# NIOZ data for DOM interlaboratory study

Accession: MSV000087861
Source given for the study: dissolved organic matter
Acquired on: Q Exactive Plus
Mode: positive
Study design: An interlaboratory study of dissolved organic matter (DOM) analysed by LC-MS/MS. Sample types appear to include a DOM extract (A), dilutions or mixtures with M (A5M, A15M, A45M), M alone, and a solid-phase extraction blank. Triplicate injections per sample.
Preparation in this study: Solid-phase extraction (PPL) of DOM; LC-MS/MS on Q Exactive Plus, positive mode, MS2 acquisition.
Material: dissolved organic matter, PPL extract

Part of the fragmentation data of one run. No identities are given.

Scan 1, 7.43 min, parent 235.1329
<mass>133.1013 147.1169 149.0598 161.0961 175.0756 175.1118 189.1275 207.1377 217.1223 235.1312</mass>
<ab>297 297 516 403 543 600 360 338 450 999</ab>

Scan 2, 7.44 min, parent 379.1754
<mass>213.0915 227.1070 241.1220 259.0962 259.1328 287.1274 301.1435 319.1544 347.1490 379.1737</mass>
<ab>167 231 221 174 213 209 255 212 219 999</ab>

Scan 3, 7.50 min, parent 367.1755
<mass>201.0914 215.1064 229.1222 247.0948 247.1317 257.1173 275.1283 289.1434 335.1494 367.1731</mass>
<ab>157 191 195 152 144 150 193 201 147 999</ab>

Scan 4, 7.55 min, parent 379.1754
<mass>227.1069 241.1225 259.1332 269.1173 273.1472 287.1280 301.1436 319.1544 347.1496 379.1732</mass>
<ab>331 296 300 262 279 377 362 354 326 999</ab>

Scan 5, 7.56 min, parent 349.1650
<mass>215.1067 229.0868 229.1225 243.1385 257.1172 271.1328 289.1075 289.1434 317.1385 349.1635</mass>
<ab>245 241 363 304 314 389 255 400 336 999</ab>

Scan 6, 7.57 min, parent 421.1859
<mass>227.1078 255.1377 283.1328 301.1436 311.1280 329.1390 343.1538 361.1652 389.1606 421.1841</mass>
<ab>143 142 172 136 147 166 184 163 217 999</ab>

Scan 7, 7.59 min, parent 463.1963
<mass>83.0496 269.1168 311.1276 325.1434 343.1544 353.1378 385.1640 431.1759 445.1801 463.1948</mass>
<ab>77 77 93 85 86 87 71 116 84 999</ab>

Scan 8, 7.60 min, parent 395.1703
<mass>73.0655 243.1014 257.1167 271.1328 285.1121 303.1231 317.1385 335.1498 363.1435 395.1677</mass>
<ab>249 192 190 180 200 204 239 182 178 999</ab>

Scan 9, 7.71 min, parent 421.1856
<mass>241.1214 255.1391 269.1171 283.1327 297.1123 301.1431 329.1384 343.1539 389.1606 421.1838</mass>
<ab>120 116 141 161 123 140 175 195 216 999</ab>

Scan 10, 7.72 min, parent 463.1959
<mass>283.1331 297.1125 311.1274 325.1431 329.1387 353.1379 385.1648 403.1766 431.1718 463.1949</mass>
<ab>80 67 84 80 64 74 93 87 120 999</ab>

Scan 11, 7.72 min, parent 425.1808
<mass>227.1070 231.1015 273.1112 287.1281 315.1229 333.1335 347.1497 351.1428 393.1531 425.1783</mass>
<ab>265 258 238 270 276 274 242 183 229 999</ab>

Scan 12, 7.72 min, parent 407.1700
<mass>227.1076 241.1227 269.1169 287.1273 301.1427 315.1221 315.1588 329.1374 375.1429 407.1671</mass>
<ab>112 139 137 113 97 118 97 132 151 999</ab>
